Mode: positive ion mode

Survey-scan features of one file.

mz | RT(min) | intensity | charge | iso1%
115.036 | 1.34 | 2.9e1 | - | -
230.984 | 1.36 | 5.4e1 | - | -
451.044 | 1.36 | 4.1e1 | - | -
143.028 | 1.36 | 1.6e1 | - | -
437.969 | 1.37 | 2.7e1 | - | -
165.053 | 1.38 | 6.1e1 | - | -
407.989 | 1.40 | 2.1e1 | - | -
419.955 | 1.42 | 4.6e1 | - | -
166.059 | 1.42 | 1.9e1 | - | -
434.981 | 1.42 | 1.4e1 | - | -
104.049 | 1.43 | 4.1e1 | - | -
314.970 | 1.43 | 1.6e1 | - | -
104.053 | 1.44 | 4.3e1 | - | -
435.952 | 1.44 | 1.9e1 | - | -
191.010 | 1.44 | 1.5e1 | - | -
426.001 | 1.45 | 1.4e1 | - | -
141.954 | 1.45 | 2.6e1 | - | -
113.964 | 1.45 | 1.7e1 | - | -
189.035 | 1.46 | 2.7e1 | - | -
383.078 | 1.46 | 2.2e1 | - | -
147.072 | 1.47 | 3.1e1 | - | -
141.012 | 1.47 | 2.0e1 | - | -
115.034 | 1.47 | 2.0e1 | - | -
433.968 | 1.48 | 1.9e1 | - | -
590.060 | 1.48 | 1.5e1 | - | -
243.993 | 1.49 | 2.0e1 | - | -
148.056 | 1.50 | 5.9e1 | - | -
308.083 | 1.50 | 4.2e1 | - | -
141.016 | 1.50 | 3.7e1 | - | -
175.017 | 1.50 | 3.4e1 | - | -
407.012 | 1.50 | 3.0e1 | - | -
170.017 | 1.50 | 1.4e1 | - | -
451.980 | 1.51 | 3.2e1 | - | -
405.974 | 1.51 | 3.1e1 | - | -
222.056 | 1.51 | 4.1e1 | - | -
383.064 | 1.51 | 1.9e1 | - | -
227.013 | 1.52 | 4.5e1 | - | -
125.021 | 1.52 | 3.2e1 | - | -
189.031 | 1.52 | 2.3e1 | - | -
287.971 | 1.52 | 2.0e1 | - | -
113.023 | 1.53 | 4.7e1 | - | -
143.031 | 1.53 | 4.5e1 | - | -
263.954 | 1.53 | 3.1e1 | - | -
201.957 | 1.53 | 2.7e1 | - | -
392.972 | 1.54 | 1.5e1 | - | -
157.008 | 1.55 | 8.0e1 | - | -
175.022 | 1.55 | 4.3e1 | - | -
407.028 | 1.55 | 4.2e1 | - | -
435.973 | 1.55 | 1.8e1 | - | -
436.977 | 1.55 | 1.8e1 | - | -
365.103 | 1.55 | 1.7e1 | - | -
440.977 | 1.56 | 7.9e1 | - | -
147.026 | 1.56 | 5.5e1 | - | -
409.013 | 1.56 | 5.4e1 | - | -
215.011 | 1.56 | 5.2e1 | - | -
420.974 | 1.56 | 1.9e1 | - | -
406.148 | 1.56 | 1.8e1 | - | -
335.937 | 1.57 | 2.2e1 | - | -
261.046 | 1.57 | 2.0e1 | - | -
133.056 | 1.57 | 1.6e1 | - | -
187.099 | 1.57 | 1.5e1 | - | -
201.953 | 1.58 | 3.2e1 | - | -
335.946 | 1.59 | 2.6e1 | - | -
277.025 | 1.62 | 4.1e1 | - | -
406.128 | 1.62 | 2.0e1 | - | -
337.582 | 1.63 | 2.5e1 | - | -
381.078 | 1.64 | 5.9e1 | - | -
229.149 | 1.64 | 4.8e1 | - | -
158.960 | 1.64 | 3.0e1 | - | -
141.962 | 1.65 | 2.6e1 | - | -
127.038 | 1.65 | 1.5e1 | - | -
128.950 | 1.66 | 1.7e1 | - | -
115.036 | 1.67 | 1.5e1 | - | -
256.126 | 1.68 | 1.9e1 | - | -
128.946 | 1.69 | 2.4e1 | - | -
348.066 | 1.70 | 4.8e1 | - | -
673.163 | 1.71 | 7.4e1 | - | -
147.073 | 1.71 | 1.5e1 | - | -
127.032 | 1.71 | 1.4e1 | - | -
157.014 | 1.73 | 1.9e1 | - | -
256.966 | 1.73 | 1.7e1 | - | -
143.025 | 1.73 | 1.5e1 | - | -
141.957 | 1.74 | 4.8e1 | - | -
143.031 | 1.75 | 1.6e1 | - | -
138.999 | 1.76 | 2.9e1 | - | -
360.136 | 1.76 | 2.4e1 | - | -
130.963 | 1.76 | 1.9e1 | - | -
127.035 | 1.77 | 1.5e1 | - | -
594.155 | 1.78 | 2.8e1 | - | -
129.017 | 1.78 | 2.2e1 | - | -
160.104 | 1.78 | 1.6e1 | - | -
121.063 | 1.78 | 6.1e1 | - | -
124.045 | 1.79 | 7.0e1 | - | -
538.114 | 1.80 | 7.1e1 | - | -
290.566 | 1.80 | 4.5e1 | - | -
349.050 | 1.80 | 1.8e1 | - | -
313.563 | 1.81 | 4.7e1 | - | -
229.150 | 1.82 | 7.7e1 | - | -
323.578 | 1.82 | 3.3e1 | - | -
816.254 | 1.83 | 6.5e1 | - | -
